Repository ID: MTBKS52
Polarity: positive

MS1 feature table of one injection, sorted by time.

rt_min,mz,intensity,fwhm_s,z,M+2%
6.34,113.015,4.1e0,8,-,-
6.34,129.956,4.1e0,2,-,-
6.35,102.131,5.1e0,2,-,-
6.36,158.001,1.5e1,13,-,-
6.36,113.015,4.1e0,8,-,-
6.37,169.977,1.6e1,3,-,-
6.37,200.999,5.1e0,2,-,-
6.37,109.520,4.1e0,4,-,-
6.37,213.891,2.0e0,4,-,-
6.38,131.930,2.0e0,4,-,-
6.39,115.966,1.8e1,8,-,-
6.39,112.961,1.1e1,11,-,-
6.40,110.519,7.1e0,3,-,-
6.41,145.946,1.2e1,5,-,-
6.41,102.510,4.1e0,3,-,-
6.42,101.014,5.1e0,3,-,-
6.44,241.889,1.2e1,5,-,-
6.44,112.522,1.0e1,5,-,-
6.44,143.967,9.2e0,4,-,-
6.44,139.017,4.1e0,3,-,-
6.46,111.984,2.3e1,20,-,-
6.46,158.005,1.7e1,10,-,-
6.46,114.971,1.5e1,9,-,-
6.46,159.972,1.3e1,4,-,-
6.48,115.964,1.3e1,2,-,-
6.49,102.093,1.0e1,2,-,-
6.49,111.524,7.9e0,3,-,-
6.49,110.019,2.2e1,5,-,-
6.49,149.950,6.1e0,5,-,-
6.49,140.998,6.1e0,4,-,-
6.50,102.128,4.1e0,6,-,-
6.52,113.014,8.1e0,7,-,-
6.52,130.008,8.1e0,4,-,-
6.52,101.069,3.0e0,3,-,-
6.53,112.957,1.2e1,6,-,-
6.53,100.010,5.2e0,5,-,-
6.54,145.937,1.5e1,5,-,-
6.54,143.964,1.0e1,7,-,-
6.54,112.518,5.1e0,5,-,-
6.55,124.962,7.1e0,4,-,-
